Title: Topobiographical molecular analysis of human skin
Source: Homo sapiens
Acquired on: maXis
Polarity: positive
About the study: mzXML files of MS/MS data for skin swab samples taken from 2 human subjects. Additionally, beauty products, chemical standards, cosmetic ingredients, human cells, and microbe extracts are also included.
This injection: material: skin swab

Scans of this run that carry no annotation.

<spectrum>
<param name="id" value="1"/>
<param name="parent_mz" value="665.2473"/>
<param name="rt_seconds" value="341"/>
<mz_values>585.3037 554.8696 436.2352 352.1211 351.1199 338.1048 337.1040 235.1268 135.0826 123.0810</mz_values>
<intensity_values>0.07 0.07 0.07 0.28 1.00 0.13 0.73 0.07 0.07 0.06</intensity_values>
</spectrum>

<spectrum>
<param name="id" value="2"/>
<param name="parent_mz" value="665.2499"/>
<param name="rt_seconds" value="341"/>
<mz_values>663.4172 646.4290 352.1235 351.1191 341.2455 338.1083 337.1033 310.1179 123.0060 121.0687</mz_values>
<intensity_values>0.09 0.09 0.39 1.00 0.08 0.15 0.83 0.09 0.08 0.07</intensity_values>
</spectrum>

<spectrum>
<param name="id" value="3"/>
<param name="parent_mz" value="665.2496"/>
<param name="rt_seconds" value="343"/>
<mz_values>508.2935 352.1197 351.1186 348.1710 338.1067 337.1033 307.1382 280.1657 123.0854 113.0603</mz_values>
<intensity_values>0.05 0.25 0.90 0.05 0.15 1.00 0.05 0.05 0.05 0.04</intensity_values>
</spectrum>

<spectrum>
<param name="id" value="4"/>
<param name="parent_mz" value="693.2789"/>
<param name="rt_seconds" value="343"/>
<mz_values>691.3727 609.8491 399.2773 367.0886 366.1387 365.1338 363.2184 352.1211 351.1178 284.9285</mz_values>
<intensity_values>0.12 0.10 0.09 0.12 0.16 1.00 0.11 0.21 0.65 0.10</intensity_values>
</spectrum>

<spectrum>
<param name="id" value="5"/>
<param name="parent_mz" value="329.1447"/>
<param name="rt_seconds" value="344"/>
<mz_values>293.2037 285.2843 275.1967 163.0769 149.0591 133.0978 130.0643 119.0506 113.0898 105.0314</mz_values>
<intensity_values>0.19 0.10 0.13 0.36 1.00 0.10 0.10 0.46 0.09 0.37</intensity_values>
</spectrum>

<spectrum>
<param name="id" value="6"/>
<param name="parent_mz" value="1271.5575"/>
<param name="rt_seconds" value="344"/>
<mz_values>1267.5652 1212.5083 1211.5006 1152.4949 1151.4869 1092.4847 1091.4739 912.4000 911.4069 469.2761</mz_values>
<intensity_values>0.54 0.55 1.00 0.84 0.95 0.47 0.78 0.59 0.61 0.46</intensity_values>
</spectrum>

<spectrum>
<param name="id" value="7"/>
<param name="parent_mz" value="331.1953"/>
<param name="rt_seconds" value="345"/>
<mz_values>323.1733 313.2750 250.1532 239.2456 230.0536 223.1039 149.0595 148.8651 127.1174 105.0321</mz_values>
<intensity_values>0.05 0.14 0.05 0.05 0.05 0.05 1.00 0.05 0.05 0.33</intensity_values>
</spectrum>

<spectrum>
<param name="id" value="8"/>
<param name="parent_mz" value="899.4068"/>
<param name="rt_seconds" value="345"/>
<mz_values>896.4363 849.3245 818.3889 659.2941 539.2637 339.1696 277.1911 241.1532 221.1322 193.1053</mz_values>
<intensity_values>0.38 0.45 0.42 0.66 0.32 0.43 1.00 0.48 0.43 0.36</intensity_values>
</spectrum>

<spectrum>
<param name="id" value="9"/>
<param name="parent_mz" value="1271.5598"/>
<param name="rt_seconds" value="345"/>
<mz_values>1268.5784 1267.5822 1212.4691 1211.5088 1151.4841 1092.4674 1091.4644 971.4150 911.4136 207.1159</mz_values>
<intensity_values>0.71 0.72 0.64 1.00 0.90 0.76 0.83 0.58 0.79 0.71</intensity_values>
</spectrum>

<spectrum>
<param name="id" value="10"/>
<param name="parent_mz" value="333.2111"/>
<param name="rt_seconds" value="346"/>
<mz_values>331.1901 299.1616 239.2352 202.0230 167.1430 150.0642 149.0594 105.0330 103.0608 97.0978</mz_values>
<intensity_values>0.20 0.06 0.09 0.07 0.06 0.14 1.00 0.35 0.07 0.06</intensity_values>
</spectrum>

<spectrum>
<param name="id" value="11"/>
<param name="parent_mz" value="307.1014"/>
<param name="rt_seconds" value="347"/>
<mz_values>291.1958 273.1856 263.2014 193.1227 165.0897 164.0812 163.0749 153.0907 109.0269 105.0328</mz_values>
<intensity_values>1.00 0.09 0.18 0.08 0.20 0.17 0.97 0.16 0.07 0.34</intensity_values>
</spectrum>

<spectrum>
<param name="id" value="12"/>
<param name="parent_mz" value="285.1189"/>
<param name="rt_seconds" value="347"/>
<mz_values>243.2360 223.1781 165.1618 164.0785 163.0753 155.0538 124.1222 106.0366 105.0338 99.0414</mz_values>
<intensity_values>0.03 0.03 0.02 0.16 1.00 0.02 0.03 0.10 0.44 0.03</intensity_values>
</spectrum>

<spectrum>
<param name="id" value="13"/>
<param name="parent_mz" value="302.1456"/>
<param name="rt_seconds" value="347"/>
<mz_values>179.0002 165.0771 164.0789 163.0755 106.0334 105.0333 100.0412</mz_values>
<intensity_values>0.01 0.01 0.13 1.00 0.01 0.25 0.01</intensity_values>
</spectrum>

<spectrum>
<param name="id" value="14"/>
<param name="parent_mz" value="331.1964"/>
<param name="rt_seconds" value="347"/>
<mz_values>328.1898 293.2192 289.1545 277.2501 273.1543 163.0763 150.0606 149.0583 105.0335 91.0506</mz_values>
<intensity_values>0.05 0.06 0.08 0.09 0.05 0.08 0.14 1.00 0.25 0.05</intensity_values>
</spectrum>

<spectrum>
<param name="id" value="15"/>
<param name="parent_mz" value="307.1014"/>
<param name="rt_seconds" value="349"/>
<mz_values>305.2086 291.1883 284.9654 263.1198 261.1303 205.1097 164.0784 163.0761 115.0564 105.0338</mz_values>
<intensity_values>0.04 0.10 0.05 0.04 0.04 0.04 0.05 1.00 0.04 0.08</intensity_values>
</spectrum>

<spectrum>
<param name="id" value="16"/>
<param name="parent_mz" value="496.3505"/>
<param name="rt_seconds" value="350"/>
<mz_values>478.3294 402.1351 348.1413 342.1937 212.0880 184.0736 177.0412 124.9987 111.0837 104.1069</mz_values>
<intensity_values>0.30 0.20 0.20 0.32 0.21 1.00 0.20 0.65 0.23 0.60</intensity_values>
</spectrum>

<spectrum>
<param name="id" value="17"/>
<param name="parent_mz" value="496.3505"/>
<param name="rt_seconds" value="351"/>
<mz_values>478.3232 393.2332 313.2796 295.2403 267.1475 261.1091 259.1740 184.0733 124.9972 104.1055</mz_values>
<intensity_values>0.54 0.38 0.32 0.36 0.30 0.62 0.30 1.00 0.47 0.66</intensity_values>
</spectrum>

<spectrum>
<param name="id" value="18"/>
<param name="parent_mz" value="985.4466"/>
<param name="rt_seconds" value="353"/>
<mz_values>982.4680 745.3374 625.2974 566.2711 304.2179 303.2185 249.1700 221.1401 204.0886 195.1149</mz_values>
<intensity_values>0.94 0.69 0.96 0.73 0.69 0.75 0.63 1.00 0.65 0.81</intensity_values>
</spectrum>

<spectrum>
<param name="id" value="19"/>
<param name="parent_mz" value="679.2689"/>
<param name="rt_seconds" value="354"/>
<mz_values>677.3329 366.1393 365.1356 339.1157 338.1089 337.2291 337.1963 337.1039 336.1855 335.1917</mz_values>
<intensity_values>0.11 0.15 0.58 0.04 0.25 0.05 0.04 1.00 0.04 0.08</intensity_values>
</spectrum>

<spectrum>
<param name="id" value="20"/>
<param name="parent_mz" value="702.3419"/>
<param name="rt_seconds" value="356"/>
<mz_values>365.1361 360.1829 345.1558 344.1568 343.1544 164.0782 163.0758 106.0376 105.0328</mz_values>
<intensity_values>1.00 0.02 0.01 0.04 0.19 0.05 0.44 0.01 0.18</intensity_values>
</spectrum>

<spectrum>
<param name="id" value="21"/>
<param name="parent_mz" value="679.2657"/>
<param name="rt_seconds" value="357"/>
<mz_values>471.2307 367.1421 366.1377 365.1344 339.1118 338.1087 337.1045 335.2198 321.1745 105.0302</mz_values>
<intensity_values>0.03 0.03 0.11 0.47 0.04 0.21 1.00 0.02 0.02 0.02</intensity_values>
</spectrum>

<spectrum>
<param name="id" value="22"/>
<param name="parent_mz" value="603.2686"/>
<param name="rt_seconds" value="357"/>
<mz_values>586.0542 549.2584 545.3463 367.1499 366.1397 365.1344 337.1028 262.1138 261.1076 245.1372</mz_values>
<intensity_values>0.07 0.07 0.07 0.09 0.19 1.00 0.13 0.15 0.75 0.07</intensity_values>
</spectrum>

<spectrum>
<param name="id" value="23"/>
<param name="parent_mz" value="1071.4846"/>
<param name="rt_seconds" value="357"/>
<mz_values>1068.5067 1067.5248 952.4229 891.3947 771.3572 450.2748 449.2767 389.2529 215.1394 145.0973</mz_values>
<intensity_values>1.00 0.86 0.88 0.66 0.76 0.62 0.74 0.72 0.62 0.84</intensity_values>
</spectrum>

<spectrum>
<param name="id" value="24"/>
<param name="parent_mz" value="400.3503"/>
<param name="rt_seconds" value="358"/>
<mz_values>355.1481 341.2634 322.2766 296.2921 280.1523 266.1085 258.1825 239.2381 213.0911 183.0682</mz_values>
<intensity_values>0.33 1.00 0.33 0.29 0.33 0.30 0.30 0.34 0.29 0.29</intensity_values>
</spectrum>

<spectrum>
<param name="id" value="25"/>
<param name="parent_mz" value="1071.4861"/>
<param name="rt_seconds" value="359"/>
<mz_values>1068.5210 1067.5055 990.4736 951.3959 651.3099 449.2796 389.2528 223.1471 149.1393 143.0894</mz_values>
<intensity_values>0.64 0.89 1.00 0.64 0.61 0.84 0.64 0.62 0.56 0.71</intensity_values>
</spectrum>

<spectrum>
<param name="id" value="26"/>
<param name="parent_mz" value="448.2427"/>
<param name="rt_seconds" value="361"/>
<mz_values>310.1773 222.1575 171.1019 164.0776 163.0750 162.8345 151.0687 150.0605 149.0605 105.0325</mz_values>
<intensity_values>0.09 0.09 0.09 0.18 1.00 0.08 0.09 0.19 0.71 0.28</intensity_values>
</spectrum>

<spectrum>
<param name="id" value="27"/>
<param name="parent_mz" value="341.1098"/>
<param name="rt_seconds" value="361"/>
<mz_values>339.1476 325.2247 281.2417 281.1083 164.0802 163.0738 149.0601 121.1036 105.0348 99.0790</mz_values>
<intensity_values>0.06 0.05 0.06 0.05 0.11 1.00 0.06 0.06 0.21 0.05</intensity_values>
</spectrum>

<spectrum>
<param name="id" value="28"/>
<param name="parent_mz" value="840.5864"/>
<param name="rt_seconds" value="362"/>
<mz_values>824.5514 823.5552 707.8671 668.2781 546.7496 435.1726 392.2795 233.1877 221.1421 149.1015</mz_values>
<intensity_values>0.50 1.00 0.54 0.60 0.54 0.67 0.50 0.98 0.48 0.48</intensity_values>
</spectrum>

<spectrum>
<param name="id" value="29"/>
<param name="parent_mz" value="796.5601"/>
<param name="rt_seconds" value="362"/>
<mz_values>779.5179 571.3649 554.3169 321.2396 309.1915 277.2198 234.1966 233.1900 133.0912 118.0747</mz_values>
<intensity_values>1.00 0.46 0.47 0.72 0.54 0.70 0.77 0.81 0.44 0.46</intensity_values>
</spectrum>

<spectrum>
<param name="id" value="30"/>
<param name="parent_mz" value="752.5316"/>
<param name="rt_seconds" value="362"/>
<mz_values>750.4990 736.4802 735.4839 447.2554 365.1338 309.1905 233.1920 137.0564 133.0895 130.0734</mz_values>
<intensity_values>0.22 0.41 1.00 0.25 0.42 0.30 0.25 0.22 0.25 0.30</intensity_values>
</spectrum>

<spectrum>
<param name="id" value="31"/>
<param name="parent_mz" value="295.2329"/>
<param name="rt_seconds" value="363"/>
<mz_values>278.2147 277.2155 235.1662 221.1544 180.1438 179.1423 178.9974 151.1125 135.1157 107.0837</mz_values>
<intensity_values>0.26 0.67 0.17 0.14 0.19 1.00 0.20 0.23 0.51 0.16</intensity_values>
</spectrum>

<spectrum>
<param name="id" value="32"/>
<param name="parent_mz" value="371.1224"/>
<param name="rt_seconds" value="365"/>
<mz_values>369.1450 369.1052 368.1433 309.0938 295.0441 220.9991 164.0790 163.0754 106.0372 105.0338</mz_values>
<intensity_values>0.07 0.06 0.09 0.11 0.09 0.06 0.09 1.00 0.12 0.88</intensity_values>
</spectrum>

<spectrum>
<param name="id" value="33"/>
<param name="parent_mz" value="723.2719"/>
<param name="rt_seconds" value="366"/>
<mz_values>721.4727 384.1120 383.1133 382.1117 381.1097 379.1550 365.1364 271.0714 233.9969 163.0779</mz_values>
<intensity_values>0.02 0.03 0.10 0.26 1.00 0.05 0.06 0.02 0.02 0.03</intensity_values>
</spectrum>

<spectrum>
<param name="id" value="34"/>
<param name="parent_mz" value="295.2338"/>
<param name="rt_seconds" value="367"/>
<mz_values>278.2184 277.2159 259.2020 249.2184 231.2086 207.1406 153.0912 151.1109 147.1170 123.1168</mz_values>
<intensity_values>0.24 1.00 0.13 0.17 0.13 0.11 0.11 0.31 0.12 0.09</intensity_values>
</spectrum>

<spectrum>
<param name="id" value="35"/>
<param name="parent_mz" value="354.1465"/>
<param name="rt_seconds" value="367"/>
<mz_values>336.2681 303.0687 293.1165 261.2106 245.1310 227.0355 163.0749 163.0172 127.1129 105.0330</mz_values>
<intensity_values>0.17 0.22 0.33 0.18 0.22 0.20 0.57 0.17 0.18 1.00</intensity_values>
</spectrum>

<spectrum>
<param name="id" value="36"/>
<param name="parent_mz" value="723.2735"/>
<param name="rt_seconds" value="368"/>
<mz_values>721.4537 549.7852 448.3116 384.1154 383.1122 382.1137 381.1100 380.1970 163.0755 105.0363</mz_values>
<intensity_values>0.01 0.01 0.01 0.03 0.13 0.22 1.00 0.01 0.03 0.01</intensity_values>
</spectrum>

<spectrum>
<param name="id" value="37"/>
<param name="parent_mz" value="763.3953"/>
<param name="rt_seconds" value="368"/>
<mz_values>437.0888 436.0947 423.2335 422.2321 421.2322 366.1370 365.1341 321.1414 163.0754 105.0322</mz_values>
<intensity_values>0.07 0.09 0.07 0.20 1.00 0.08 0.18 0.09 0.08 0.10</intensity_values>
</spectrum>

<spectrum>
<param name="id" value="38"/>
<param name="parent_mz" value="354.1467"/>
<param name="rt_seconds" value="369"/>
<mz_values>333.2086 333.1796 317.2074 310.2088 309.2535 293.1202 261.1046 251.1700 163.0736 105.0331</mz_values>
<intensity_values>0.23 0.26 0.24 0.22 0.22 0.41 0.25 0.23 0.68 1.00</intensity_values>
</spectrum>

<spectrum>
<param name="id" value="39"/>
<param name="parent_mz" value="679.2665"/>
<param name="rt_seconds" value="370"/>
<mz_values>367.1397 366.1387 365.1357 355.2261 339.1133 338.1086 337.2045 337.1031 319.1975 105.0322</mz_values>
<intensity_values>0.03 0.22 1.00 0.02 0.02 0.10 0.04 0.42 0.02 0.02</intensity_values>
</spectrum>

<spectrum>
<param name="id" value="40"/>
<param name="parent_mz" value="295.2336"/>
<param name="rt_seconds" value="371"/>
<mz_values>278.2208 277.2160 249.2219 241.1935 231.2083 161.1320 152.1109 151.1120 147.1149 109.1034</mz_values>
<intensity_values>0.46 1.00 0.18 0.11 0.10 0.11 0.11 0.39 0.10 0.11</intensity_values>
</spectrum>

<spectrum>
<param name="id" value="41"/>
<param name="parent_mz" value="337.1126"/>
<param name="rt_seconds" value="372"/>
<mz_values>322.2661 319.2321 319.1895 275.1562 207.1796 150.1196 140.9928 110.9760 105.0343 95.0923</mz_values>
<intensity_values>0.50 1.00 0.50 0.48 0.59 0.48 0.57 0.48 0.48 0.48</intensity_values>
</spectrum>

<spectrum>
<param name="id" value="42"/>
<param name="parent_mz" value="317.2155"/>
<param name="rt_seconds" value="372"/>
<mz_values>263.2290 258.1635 256.1451 245.2280 207.1758 169.1207 150.0657 149.0592 121.1015 105.0338</mz_values>
<intensity_values>0.33 0.21 0.21 0.29 0.43 0.38 0.46 1.00 0.26 0.59</intensity_values>
</spectrum>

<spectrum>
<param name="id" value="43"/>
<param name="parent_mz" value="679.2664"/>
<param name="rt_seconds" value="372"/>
<mz_values>601.3282 599.4789 444.7361 367.1406 366.1407 365.1356 338.1091 337.2025 337.1046 319.1980</mz_values>
<intensity_values>0.04 0.04 0.03 0.06 0.23 1.00 0.10 0.05 0.41 0.05</intensity_values>
</spectrum>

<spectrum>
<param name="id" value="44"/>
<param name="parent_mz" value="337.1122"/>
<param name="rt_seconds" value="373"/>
<mz_values>335.2248 335.1244 303.2788 283.1791 277.2213 228.0433 222.0834 199.1675 107.0882 97.9659</mz_values>
<intensity_values>0.18 1.00 0.16 0.13 0.14 0.14 0.13 0.13 0.17 0.14</intensity_values>
</spectrum>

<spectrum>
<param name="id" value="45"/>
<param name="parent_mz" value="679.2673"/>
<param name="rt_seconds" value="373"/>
<mz_values>677.4555 676.7813 446.8267 367.1403 366.1387 365.1356 338.1089 337.1979 337.1037 319.2009</mz_values>
<intensity_values>0.02 0.02 0.02 0.05 0.23 1.00 0.10 0.04 0.38 0.05</intensity_values>
</spectrum>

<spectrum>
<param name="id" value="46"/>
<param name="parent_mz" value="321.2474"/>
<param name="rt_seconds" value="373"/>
<mz_values>306.2119 303.2298 296.6923 281.1717 250.0682 199.1688 151.1030 144.9896 125.1277 119.0815</mz_values>
<intensity_values>0.68 0.78 0.70 0.68 0.68 0.70 0.62 0.65 0.65 1.00</intensity_values>
</spectrum>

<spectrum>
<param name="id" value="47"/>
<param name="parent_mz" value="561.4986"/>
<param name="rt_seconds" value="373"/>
<mz_values>559.2529 544.4692 415.0972 332.6645 261.1393 237.1924 135.1204 125.0255 119.0859 91.0540</mz_values>
<intensity_values>0.83 0.90 0.90 0.83 0.87 0.90 0.87 0.83 0.93 1.00</intensity_values>
</spectrum>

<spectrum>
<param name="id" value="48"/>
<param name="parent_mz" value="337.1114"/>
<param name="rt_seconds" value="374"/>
<mz_values>335.2282 335.1234 313.0414 294.1854 281.1683 266.1247 237.1832 209.1187 204.0915 91.0582</mz_values>
<intensity_values>0.29 1.00 0.21 0.17 0.18 0.19 0.22 0.17 0.21 0.20</intensity_values>
</spectrum>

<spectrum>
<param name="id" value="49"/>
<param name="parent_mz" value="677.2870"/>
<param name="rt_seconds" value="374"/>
<mz_values>455.2156 366.1357 365.1355 344.1653 343.1469 338.1101 337.1037 163.0748 109.1058 105.0343</mz_values>
<intensity_values>0.04 0.18 1.00 0.03 0.04 0.05 0.30 0.07 0.04 0.03</intensity_values>
</spectrum>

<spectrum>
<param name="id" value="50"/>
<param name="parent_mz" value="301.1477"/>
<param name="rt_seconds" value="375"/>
<mz_values>297.0676 275.1516 265.2204 264.2365 247.1712 245.0777 167.1405 163.0753 153.1237 149.0980</mz_values>
<intensity_values>0.49 0.55 0.45 0.45 0.91 1.00 0.53 0.76 0.44 0.42</intensity_values>
</spectrum>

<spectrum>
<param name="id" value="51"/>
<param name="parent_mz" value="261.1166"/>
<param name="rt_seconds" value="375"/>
<mz_values>259.1302 245.2236 239.9318 217.0539 209.1590 207.1422 192.0953 179.1773 149.1378 141.1226</mz_values>
<intensity_values>0.35 1.00 0.32 0.35 0.35 0.31 0.36 0.61 0.31 0.31</intensity_values>
</spectrum>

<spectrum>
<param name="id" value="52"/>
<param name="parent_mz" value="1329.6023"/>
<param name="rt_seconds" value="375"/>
<mz_values>1271.5640 1270.5735 1269.5557 1209.5179 1150.5079 1090.4767 1089.4852 1029.4792 259.1447 232.1233</mz_values>
<intensity_values>0.37 0.52 1.00 0.43 0.45 0.43 0.55 0.42 0.33 0.34</intensity_values>
</spectrum>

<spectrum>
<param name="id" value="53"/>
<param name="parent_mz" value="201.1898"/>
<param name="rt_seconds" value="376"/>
<mz_values>178.9963 163.1481 145.1212 139.1131 131.1048 117.0912 110.1078 103.0746 95.0864 94.0731</mz_values>
<intensity_values>0.44 0.46 0.66 0.73 0.48 0.42 0.33 1.00 0.40 0.30</intensity_values>
</spectrum>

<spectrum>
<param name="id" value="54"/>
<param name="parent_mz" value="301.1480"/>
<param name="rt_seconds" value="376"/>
<mz_values>283.2660 267.2296 265.2592 257.1451 245.0802 243.1457 212.0851 201.1873 196.1065 163.0781</mz_values>
<intensity_values>0.42 0.52 0.43 0.57 1.00 0.48 0.40 0.45 0.47 0.72</intensity_values>
</spectrum>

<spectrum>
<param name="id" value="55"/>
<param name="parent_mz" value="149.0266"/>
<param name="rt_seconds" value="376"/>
<mz_values>149.0237 132.0058 121.0292 105.0338 88.9849</mz_values>
<intensity_values>1.00 0.03 0.26 0.10 0.03</intensity_values>
</spectrum>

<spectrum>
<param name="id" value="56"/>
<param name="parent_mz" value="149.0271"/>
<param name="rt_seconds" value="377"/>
<mz_values>149.0235 129.9487 126.9650 122.0342 121.0288 112.9165 105.0325 96.9667 93.0320</mz_values>
<intensity_values>1.00 0.01 0.01 0.01 0.15 0.01 0.02 0.01 0.01</intensity_values>
</spectrum>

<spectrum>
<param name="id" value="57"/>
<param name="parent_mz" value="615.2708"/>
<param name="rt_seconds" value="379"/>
<mz_values>595.3939 425.3074 371.2094 339.1078 338.1122 337.1039 325.2284 227.1994 213.1242 200.9675</mz_values>
<intensity_values>0.08 0.06 0.06 0.07 0.26 1.00 0.06 0.12 0.08 0.07</intensity_values>
</spectrum>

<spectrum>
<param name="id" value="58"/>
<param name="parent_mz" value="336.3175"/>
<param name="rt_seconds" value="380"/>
<mz_values>324.8985 319.2202 279.0850 235.2396 170.0709 165.0878 164.0852 151.1005 135.0479 122.0574</mz_values>
<intensity_values>0.63 0.63 0.61 0.61 0.61 0.63 0.79 1.00 0.58 0.61</intensity_values>
</spectrum>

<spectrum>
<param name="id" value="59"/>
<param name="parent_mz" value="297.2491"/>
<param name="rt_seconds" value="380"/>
<mz_values>280.2362 279.2310 251.2340 209.1525 170.1246 169.1223 155.1429 153.1261 123.1152 109.1018</mz_values>
<intensity_values>0.20 0.89 0.16 0.17 0.20 1.00 0.16 0.15 0.21 0.16</intensity_values>
</spectrum>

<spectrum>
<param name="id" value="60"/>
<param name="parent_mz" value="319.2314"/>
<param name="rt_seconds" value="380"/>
<mz_values>317.3306 317.2112 281.1184 199.1675 191.0716 183.1059 151.1032 149.1297 133.0855 95.0825</mz_values>
<intensity_values>0.19 1.00 0.16 0.16 0.18 0.15 0.16 0.15 0.17 0.19</intensity_values>
</spectrum>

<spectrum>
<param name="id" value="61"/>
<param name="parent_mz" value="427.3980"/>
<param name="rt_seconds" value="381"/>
<mz_values>427.3933 411.3391 327.3547 325.3304 324.3244 294.9500 269.1533 237.7961 136.0759 113.9670</mz_values>
<intensity_values>0.17 0.04 0.05 0.30 1.00 0.04 0.04 0.04 0.04 0.04</intensity_values>
</spectrum>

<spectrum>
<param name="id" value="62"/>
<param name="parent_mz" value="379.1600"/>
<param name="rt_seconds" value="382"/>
<mz_values>339.1708 225.1431 217.0775 209.1189 205.0130 199.1283 195.1167 177.1100 177.0915 139.0540</mz_values>
<intensity_values>1.00 0.52 0.64 0.48 0.50 0.45 0.52 0.48 0.45 0.57</intensity_values>
</spectrum>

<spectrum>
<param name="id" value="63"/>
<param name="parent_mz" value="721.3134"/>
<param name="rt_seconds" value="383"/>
<mz_values>706.4801 705.4819 380.1559 379.1526 366.1374 365.1351 286.1751 245.1498 243.2171 223.1258</mz_values>
<intensity_values>0.08 0.17 0.30 1.00 0.20 0.64 0.09 0.08 0.08 0.08</intensity_values>
</spectrum>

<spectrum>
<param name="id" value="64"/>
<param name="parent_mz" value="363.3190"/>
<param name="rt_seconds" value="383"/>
<mz_values>268.2341 243.0984 233.0642 195.1222 164.0780 163.0761 147.1162 133.0841 107.0697 105.0328</mz_values>
<intensity_values>0.17 0.21 0.14 0.22 1.00 0.49 0.14 0.14 0.14 0.73</intensity_values>
</spectrum>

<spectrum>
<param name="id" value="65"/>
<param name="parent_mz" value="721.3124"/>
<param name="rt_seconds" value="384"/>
<mz_values>705.4805 611.2838 539.2159 391.1541 380.1571 379.1509 365.1350 175.0940 168.1033 135.0797</mz_values>
<intensity_values>0.18 0.10 0.11 0.10 0.21 1.00 0.47 0.10 0.11 0.14</intensity_values>
</spectrum>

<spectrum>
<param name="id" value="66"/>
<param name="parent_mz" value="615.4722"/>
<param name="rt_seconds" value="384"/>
<mz_values>379.1493 337.1056 321.2298 320.7543 320.2264 319.2236 261.1161 208.1394 205.0699 177.1179</mz_values>
<intensity_values>0.21 0.13 0.10 0.12 0.14 1.00 0.13 0.09 0.09 0.11</intensity_values>
</spectrum>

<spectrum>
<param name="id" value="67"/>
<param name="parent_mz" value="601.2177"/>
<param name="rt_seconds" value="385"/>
<mz_values>593.9208 439.2471 381.0911 366.1431 365.1365 319.2252 261.1118 247.1587 163.0808 105.0327</mz_values>
<intensity_values>0.21 0.17 0.20 0.22 1.00 0.38 0.34 0.18 0.35 0.26</intensity_values>
</spectrum>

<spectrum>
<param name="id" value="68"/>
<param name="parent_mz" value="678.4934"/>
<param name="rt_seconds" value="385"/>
<mz_values>663.4760 661.4526 379.1554 366.1416 365.1367 363.2484 337.1041 291.2220 247.2067 175.0992</mz_values>
<intensity_values>0.06 0.14 0.07 0.20 1.00 0.07 0.47 0.06 0.07 0.10</intensity_values>
</spectrum>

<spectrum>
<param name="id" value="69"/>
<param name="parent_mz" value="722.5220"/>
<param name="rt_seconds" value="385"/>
<mz_values>707.4846 705.4670 591.7095 571.3173 380.1548 379.1529 366.1407 365.1339 291.2290 141.1185</mz_values>
<intensity_values>0.10 0.15 0.08 0.10 0.21 1.00 0.34 0.68 0.13 0.13</intensity_values>
</spectrum>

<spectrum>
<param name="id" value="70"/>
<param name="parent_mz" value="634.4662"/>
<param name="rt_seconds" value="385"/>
<mz_values>618.4272 617.4228 492.2495 476.2641 470.9804 365.1254 338.1049 337.1078 292.2413 247.2079</mz_values>
<intensity_values>0.63 0.74 0.19 0.22 0.22 0.32 0.20 1.00 0.23 0.19</intensity_values>
</spectrum>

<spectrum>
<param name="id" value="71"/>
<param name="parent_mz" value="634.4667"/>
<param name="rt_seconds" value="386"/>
<mz_values>618.4371 617.4277 573.4017 491.2787 379.2887 338.1119 337.2314 337.1014 336.2658 177.1090</mz_values>
<intensity_values>0.40 0.66 0.39 0.29 0.24 0.23 0.24 1.00 0.28 0.28</intensity_values>
</spectrum>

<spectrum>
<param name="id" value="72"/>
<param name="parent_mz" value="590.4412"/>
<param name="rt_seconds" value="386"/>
<mz_values>588.3799 575.4144 574.4082 573.3978 447.2571 371.2131 271.1729 187.7847 140.9525 133.0888</mz_values>
<intensity_values>0.11 0.16 0.25 1.00 0.27 0.10 0.18 0.12 0.10 0.19</intensity_values>
</spectrum>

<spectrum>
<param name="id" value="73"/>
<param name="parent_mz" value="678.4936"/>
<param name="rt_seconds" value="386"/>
<mz_values>661.4427 379.1599 366.1924 366.1395 365.1361 361.1152 338.1084 337.1037 232.1270 124.0779</mz_values>
<intensity_values>0.13 0.05 0.05 0.44 1.00 0.05 0.09 0.77 0.05 0.05</intensity_values>
</spectrum>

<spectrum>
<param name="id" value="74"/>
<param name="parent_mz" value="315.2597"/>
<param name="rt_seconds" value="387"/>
<mz_values>279.2302 251.2411 224.2100 205.1936 203.1183 150.0660 149.0598 125.0988 105.0338 97.0724</mz_values>
<intensity_values>0.19 0.11 0.13 0.21 0.11 0.16 1.00 0.16 0.32 0.16</intensity_values>
</spectrum>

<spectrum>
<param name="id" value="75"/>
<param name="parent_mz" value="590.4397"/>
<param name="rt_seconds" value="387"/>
<mz_values>588.3730 574.4008 573.3992 447.2514 247.2070 221.1362 177.1143 165.0926 133.0858 131.0845</mz_values>
<intensity_values>0.24 0.30 1.00 0.16 0.12 0.22 0.18 0.19 0.43 0.13</intensity_values>
</spectrum>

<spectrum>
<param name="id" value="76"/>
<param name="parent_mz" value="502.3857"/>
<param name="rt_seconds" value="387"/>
<mz_values>486.3522 485.3470 425.3648 424.3590 407.3377 359.2069 309.1834 291.2282 177.1187 133.0836</mz_values>
<intensity_values>0.41 1.00 0.20 0.35 0.84 0.73 0.16 0.29 0.14 0.18</intensity_values>
</spectrum>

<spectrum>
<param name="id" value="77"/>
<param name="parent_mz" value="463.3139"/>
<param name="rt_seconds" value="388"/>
<mz_values>446.2970 442.1522 355.2184 316.1838 289.2170 204.1823 192.0126 173.0581 151.1004 133.0847</mz_values>
<intensity_values>0.92 0.71 0.66 0.95 0.68 0.74 0.68 0.79 0.68 1.00</intensity_values>
</spectrum>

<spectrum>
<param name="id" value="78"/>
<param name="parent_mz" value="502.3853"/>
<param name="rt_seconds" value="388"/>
<mz_values>486.3509 485.3466 424.3585 408.3418 407.3359 360.2105 359.2057 257.2463 209.1202 133.0871</mz_values>
<intensity_values>0.28 1.00 0.33 0.14 0.76 0.14 0.40 0.12 0.10 0.17</intensity_values>
</spectrum>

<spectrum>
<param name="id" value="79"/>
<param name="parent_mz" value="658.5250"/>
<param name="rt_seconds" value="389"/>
<mz_values>656.4974 642.4888 641.4857 639.4662 366.1442 365.1359 363.2579 265.1652 221.1483 177.1110</mz_values>
<intensity_values>0.40 0.36 0.53 0.51 0.40 1.00 0.30 0.28 0.30 0.30</intensity_values>
</spectrum>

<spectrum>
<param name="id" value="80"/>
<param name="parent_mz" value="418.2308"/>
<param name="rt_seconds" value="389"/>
<mz_values>366.3063 262.1400 221.1181 201.1703 164.0778 163.0751 153.1999 141.1131 133.0840 105.0331</mz_values>
<intensity_values>0.07 0.07 0.09 0.07 0.32 1.00 0.07 0.08 0.09 0.32</intensity_values>
</spectrum>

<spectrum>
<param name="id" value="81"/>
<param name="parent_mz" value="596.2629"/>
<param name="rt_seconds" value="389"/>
<mz_values>369.1331 342.1034 341.1016 221.1200 193.0867 164.0779 163.0752 150.0625 149.0594 105.0335</mz_values>
<intensity_values>0.10 0.09 0.41 0.13 0.38 0.17 1.00 0.07 0.69 0.41</intensity_values>
</spectrum>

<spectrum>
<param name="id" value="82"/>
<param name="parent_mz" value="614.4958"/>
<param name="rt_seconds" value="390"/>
<mz_values>612.4691 599.4659 598.4519 597.4578 595.4431 582.3737 415.2543 319.2207 286.2017 166.0881</mz_values>
<intensity_values>0.55 0.24 0.29 1.00 0.29 0.22 0.56 0.41 0.25 0.22</intensity_values>
</spectrum>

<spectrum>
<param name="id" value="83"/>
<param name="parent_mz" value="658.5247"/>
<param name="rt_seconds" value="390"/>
<mz_values>656.4933 642.4903 641.4832 639.4639 459.2780 365.1349 337.1014 319.2175 265.1688 133.0874</mz_values>
<intensity_values>0.82 0.72 0.67 0.43 0.54 1.00 0.37 0.43 0.36 0.59</intensity_values>
</spectrum>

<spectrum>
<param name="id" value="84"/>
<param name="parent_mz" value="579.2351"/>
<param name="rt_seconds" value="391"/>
<mz_values>577.2850 576.4156 576.2829 399.1393 193.0850 164.0773 163.0763 149.0598 144.0763 105.0334</mz_values>
<intensity_values>0.20 0.19 0.16 0.22 0.46 0.19 1.00 0.91 0.15 0.95</intensity_values>
</spectrum>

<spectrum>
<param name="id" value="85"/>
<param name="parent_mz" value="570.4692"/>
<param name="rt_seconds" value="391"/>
<mz_values>568.4504 554.4269 553.4312 551.4161 316.2899 315.2855 261.1714 221.1406 133.0839 93.0691</mz_values>
<intensity_values>0.38 0.70 1.00 0.28 0.21 0.30 0.22 0.21 0.24 0.23</intensity_values>
</spectrum>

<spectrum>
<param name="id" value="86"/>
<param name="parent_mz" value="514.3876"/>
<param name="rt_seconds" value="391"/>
<mz_values>512.4180 512.3270 508.8379 508.3398 507.3720 506.3674 505.8604 415.2595 414.7550 133.0856</mz_values>
<intensity_values>0.38 0.27 0.32 0.47 0.28 1.00 0.91 0.44 0.25 0.35</intensity_values>
</spectrum>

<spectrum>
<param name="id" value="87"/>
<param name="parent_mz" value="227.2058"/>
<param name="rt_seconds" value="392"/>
<mz_values>209.1895 192.1827 191.1791 153.1259 149.1309 135.1176 125.0969 121.1016 109.1007 107.0848</mz_values>
<intensity_values>0.39 0.25 1.00 0.35 0.25 0.31 0.19 0.44 0.24 0.19</intensity_values>
</spectrum>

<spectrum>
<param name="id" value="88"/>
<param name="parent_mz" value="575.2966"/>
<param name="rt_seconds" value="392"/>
<mz_values>573.3953 494.3023 491.3384 471.3319 455.3303 341.0973 283.1566 163.0735 149.0575 105.0336</mz_values>
<intensity_values>0.56 0.42 0.28 0.32 0.46 0.28 0.46 1.00 0.64 0.32</intensity_values>
</spectrum>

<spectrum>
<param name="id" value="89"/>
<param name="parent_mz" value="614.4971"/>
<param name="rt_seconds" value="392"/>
<mz_values>612.4673 598.4610 597.4531 595.4404 265.1635 227.2362 221.1426 178.1168 177.1119 133.0831</mz_values>
<intensity_values>0.35 0.33 1.00 0.27 0.22 0.21 0.23 0.23 0.21 0.27</intensity_values>
</spectrum>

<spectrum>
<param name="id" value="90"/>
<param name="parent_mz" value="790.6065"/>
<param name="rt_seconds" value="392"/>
<mz_values>773.5660 624.4451 610.9688 365.1353 357.2367 321.2046 280.1555 231.1737 224.9102 177.1180</mz_values>
<intensity_values>1.00 0.32 0.39 0.35 0.41 0.47 0.31 0.29 0.31 0.32</intensity_values>
</spectrum>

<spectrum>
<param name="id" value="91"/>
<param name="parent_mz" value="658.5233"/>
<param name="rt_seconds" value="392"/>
<mz_values>656.4946 642.5031 641.4849 640.4325 639.4133 365.1328 315.2818 265.1622 145.1020 133.0872</mz_values>
<intensity_values>0.52 0.59 1.00 0.37 0.38 0.65 0.32 0.51 0.32 0.44</intensity_values>
</spectrum>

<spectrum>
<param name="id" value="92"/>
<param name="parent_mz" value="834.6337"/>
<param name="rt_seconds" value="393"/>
<mz_values>819.5953 818.5813 817.5865 707.4700 441.2662 427.1566 397.2427 359.3224 272.2763 133.0847</mz_values>
<intensity_values>0.42 0.82 1.00 0.25 0.28 0.26 0.31 0.28 0.25 0.47</intensity_values>
</spectrum>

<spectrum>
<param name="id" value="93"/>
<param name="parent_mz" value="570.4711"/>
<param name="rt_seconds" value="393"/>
<mz_values>568.4437 554.4295 553.4269 551.4058 372.2290 371.2254 279.1529 221.1383 177.1105 133.0869</mz_values>
<intensity_values>0.22 0.37 1.00 0.16 0.17 0.43 0.14 0.18 0.19 0.40</intensity_values>
</spectrum>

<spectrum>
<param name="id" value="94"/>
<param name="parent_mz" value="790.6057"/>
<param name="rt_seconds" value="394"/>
<mz_values>788.5875 774.5790 773.5599 729.5275 315.2926 271.2616 265.1664 221.1377 177.1152 133.0850</mz_values>
<intensity_values>0.27 0.64 1.00 0.22 0.34 0.29 0.25 0.26 0.33 0.26</intensity_values>
</spectrum>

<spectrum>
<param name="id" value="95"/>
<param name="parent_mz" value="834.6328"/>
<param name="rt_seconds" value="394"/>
<mz_values>818.5789 817.5920 774.6099 594.8234 427.1543 397.2363 266.1830 221.1348 189.0484 133.0828</mz_values>
<intensity_values>1.00 0.98 0.33 0.32 0.89 0.61 0.31 0.44 0.31 0.31</intensity_values>
</spectrum>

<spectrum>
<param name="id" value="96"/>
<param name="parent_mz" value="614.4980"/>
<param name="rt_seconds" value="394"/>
<mz_values>612.8724 612.4654 598.4558 597.4566 416.2547 415.2570 337.1037 309.1955 183.2140 133.0844</mz_values>
<intensity_values>0.19 0.17 0.40 1.00 0.19 0.25 0.26 0.20 0.16 0.37</intensity_values>
</spectrum>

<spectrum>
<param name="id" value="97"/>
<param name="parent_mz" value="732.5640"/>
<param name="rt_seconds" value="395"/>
<mz_values>730.5472 716.5242 715.5198 548.3334 397.2341 309.1890 271.2601 221.1329 177.1103 133.0861</mz_values>
<intensity_values>0.40 0.53 1.00 0.32 0.35 0.47 0.51 0.53 0.35 0.59</intensity_values>
</spectrum>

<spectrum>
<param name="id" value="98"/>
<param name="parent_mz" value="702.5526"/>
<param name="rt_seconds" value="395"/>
<mz_values>700.5128 686.5126 685.5095 641.4937 505.3274 365.1317 315.2813 265.1725 163.0759 133.0873</mz_values>
<intensity_values>0.14 0.31 1.00 0.16 0.14 0.54 0.20 0.15 0.16 0.31</intensity_values>
</spectrum>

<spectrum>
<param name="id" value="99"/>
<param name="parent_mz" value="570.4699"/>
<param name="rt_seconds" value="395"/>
<mz_values>568.4413 554.4354 553.4300 472.7866 371.2243 309.1827 265.1632 221.1398 177.1104 133.0849</mz_values>
<intensity_values>0.13 0.56 1.00 0.11 0.41 0.17 0.11 0.14 0.18 0.12</intensity_values>
</spectrum>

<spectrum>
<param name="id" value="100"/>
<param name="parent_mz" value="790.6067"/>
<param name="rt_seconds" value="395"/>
<mz_values>775.5677 774.5752 773.5520 476.3030 284.2574 222.1371 177.1171 133.0813 131.0685 117.0914</mz_values>
<intensity_values>0.29 1.00 0.96 0.26 0.26 0.27 0.43 0.27 0.26 0.26</intensity_values>
</spectrum>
